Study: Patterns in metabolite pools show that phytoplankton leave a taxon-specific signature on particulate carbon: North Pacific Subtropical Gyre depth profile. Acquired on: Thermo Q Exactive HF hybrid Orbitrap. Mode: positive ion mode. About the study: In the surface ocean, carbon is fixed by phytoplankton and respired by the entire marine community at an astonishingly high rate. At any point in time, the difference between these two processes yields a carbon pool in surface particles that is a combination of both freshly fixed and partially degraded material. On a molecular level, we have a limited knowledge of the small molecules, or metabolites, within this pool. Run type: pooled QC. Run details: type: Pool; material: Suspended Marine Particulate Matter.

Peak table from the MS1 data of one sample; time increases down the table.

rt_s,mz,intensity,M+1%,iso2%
3,103.076,2.3e5,-,-
3,299.062,1.5e5,-,-
3,186.022,1.4e5,-,-
3,121.032,8.0e4,-,-
3,147.066,4.5e4,-,-
3,153.091,4.3e4,-,-
3,208.032,3.3e4,-,-
3,121.065,2.4e5,7,-
3,299.079,2.2e5,-,-
3,117.091,1.8e5,-,-
3,105.070,1.3e5,-,-
3,298.086,1.2e5,-,-
3,125.096,1.0e5,-,-
3,520.139,5.1e4,-,-
3,199.206,4.7e4,-,-
3,139.039,3.7e4,-,-
3,159.138,2.0e5,-,-
3,118.069,1.7e5,-,-
3,133.068,1.5e5,-,-
3,116.053,1.4e5,-,-
3,143.143,9.6e4,-,-
3,201.185,5.4e4,-,-
3,133.065,4.6e4,-,-
3,133.101,4.2e4,-,-
3,113.024,4.0e4,-,-
3,214.064,2.3e5,-,-
3,214.124,8.9e4,-,-
3,148.039,5.9e4,-,-
3,214.049,5.2e4,-,-
3,171.100,4.4e4,-,-
4,213.283,1.8e5,-,-
4,226.089,9.1e4,-,-
4,214.027,7.9e4,-,-
4,164.118,6.0e5,-,-
4,150.103,6.0e5,9,-
4,137.082,5.1e5,-,-
4,149.082,4.1e5,-,-
4,167.093,3.0e5,-,-
4,202.109,3.0e5,-,-
4,154.061,2.2e5,-,-
4,109.040,2.1e5,-,-
4,96.056,2.0e5,-,-
4,165.126,1.4e5,-,-
4,267.268,1.2e5,-,-
4,178.134,1.2e5,-,-
4,137.095,1.1e5,-,-
4,197.116,9.2e4,-,-
4,180.113,8.1e4,-,-
4,192.150,7.2e4,-,-
4,121.064,6.3e4,-,-
4,106.078,5.3e4,-,-
4,220.119,5.1e4,-,-
4,201.123,3.6e4,-,-
4,177.077,6.4e4,-,-
4,155.118,5.9e4,-,-
5,184.986,4.3e5,-,-
5,109.522,3.3e5,-,-
5,141.984,3.0e5,-,-
5,158.986,2.8e5,-,-
5,184.043,1.6e5,-,-
5,111.522,1.5e5,-,-
5,131.534,1.3e5,-,-
5,193.109,6.5e4,-,-
5,165.077,6.3e4,-,-
6,172.957,5.6e5,-,-
6,159.969,5.2e5,-,-
6,171.993,5.2e5,-,-
6,138.066,5.1e5,-,-
6,169.977,4.2e5,-,-
6,186.956,3.0e5,-,-
6,182.136,2.7e5,-,-
6,165.983,2.4e5,-,-
6,148.977,2.4e5,-,-
6,151.098,2.0e5,-,-
6,127.050,2.0e5,-,-
6,200.972,1.7e5,-,-
6,169.109,1.6e5,-,-
6,155.082,1.4e5,-,-
6,141.102,1.1e5,-,-
6,184.540,9.5e4,-,-
6,110.520,9.1e4,-,-
6,178.109,7.6e4,-,-
6,222.722,6.7e4,-,-
6,114.972,6.1e4,-,-
6,206.140,6.0e4,-,-
6,177.114,5.4e4,-,-
6,128.046,5.3e4,-,-
6,192.125,5.3e4,-,-
6,232.119,5.1e4,-,-
6,180.124,4.9e4,-,-
6,121.076,4.7e4,-,-
6,136.051,4.5e4,-,-
6,135.092,3.6e4,-,-
6,214.115,9.5e4,-,-
6,194.104,5.5e4,-,-
6,213.135,4.2e4,-,-
6,202.082,4.0e4,-,-
6,179.129,3.5e4,-,-
7,238.130,5.5e4,-,-
7,227.056,5.4e4,-,-
7,354.033,4.7e4,-,-
7,129.111,4.1e4,-,-
7,216.095,2.8e5,-,-
7,102.971,5.1e4,-,-
8,157.097,1.4e5,-,-
8,156.113,1.0e5,-,-
8,186.118,4.5e4,-,-
8,115.076,6.6e5,-,-
8,151.112,1.5e5,-,-
8,146.093,1.3e5,-,-
8,108.045,1.0e5,-,-
8,130.008,4.0e4,-,-
8,101.060,3.7e5,-,-
8,161.117,1.1e5,-,-
8,98.985,1.1e5,-,-
8,446.120,3.5e4,-,-
9,97.065,4.2e5,-,-
9,111.081,3.3e5,-,-
9,133.065,8.8e4,-,-
9,189.135,6.7e4,-,-
9,135.044,6.6e4,-,-
9,149.096,5.7e4,-,-
9,116.079,4.5e4,-,-
9,162.969,4.2e4,-,-
9,177.091,3.4e4,-,-
9,129.091,5.2e5,8,-
9,139.112,2.9e5,-,-
9,169.141,7.4e4,-,-
9,211.119,6.7e4,-,-
9,146.129,6.7e4,-,-
9,204.139,6.3e4,-,-
9,167.549,6.2e4,-,-
9,154.134,8.8e4,-,-
9,177.087,7.4e4,-,-
10,143.107,4.6e5,11,-
10,125.096,4.4e5,-,-
10,195.102,7.2e4,-,-
10,130.069,6.2e4,-,-
10,158.129,4.4e4,-,-
10,100.040,6.0e5,-,-
10,113.060,3.6e5,-,-
10,156.077,2.4e5,-,-
10,163.071,1.9e5,-,-
10,169.122,1.7e5,-,-
10,137.060,1.1e5,-,-
10,172.072,7.9e4,-,-
10,121.065,7.4e4,-,-
10,155.143,6.1e4,-,-
10,186.124,6.1e4,-,-
10,137.107,5.7e4,-,-
10,200.103,4.6e4,-,-
10,204.098,4.4e4,-,-
10,189.959,3.9e4,-,-
10,99.081,6.4e5,-,-
10,231.116,6.3e5,-,-
10,100.113,6.2e5,-,-
10,144.077,5.7e5,-,-
10,151.098,5.6e5,-,-
10,159.011,5.5e5,-,-
10,149.082,5.3e5,-,-
10,128.107,5.3e5,7,-
10,113.108,5.2e5,-,-
10,100.051,5.0e5,-,-
10,111.056,4.6e5,-,-
10,273.127,4.3e5,-,-
10,259.148,4.2e5,-,-
10,274.122,4.2e5,-,-
10,116.107,4.1e5,-,-
10,136.087,4.0e5,-,-
10,154.098,3.9e5,-,-
10,200.038,3.6e5,-,-
10,138.103,3.6e5,-,-
10,163.098,3.3e5,-,-
10,153.077,3.3e5,-,-
10,199.181,3.1e5,-,-
10,166.098,3.1e5,-,-
10,102.067,3.0e5,-,-
10,165.114,3.0e5,-,-
10,152.082,2.9e5,-,-
10,129.102,2.8e5,-,-
10,96.045,2.8e5,-,-
10,112.076,2.8e5,-,-
10,143.082,2.7e5,-,-
10,130.086,2.7e5,-,-
10,101.035,2.6e5,-,-
10,141.091,2.5e5,-,-
10,123.067,2.3e5,-,-
10,123.056,2.2e5,-,-
10,152.118,2.2e5,-,-
10,168.077,2.1e5,-,-
10,99.045,2.1e5,-,-
10,236.072,2.0e5,-,-
10,142.061,2.0e5,-,-
10,110.060,1.9e5,-,-
10,224.038,1.9e5,-,-
10,114.030,1.9e5,-,-
10,168.113,1.8e5,-,-
10,155.107,1.8e5,-,-
10,130.061,1.7e5,-,-
10,108.056,1.6e5,-,-
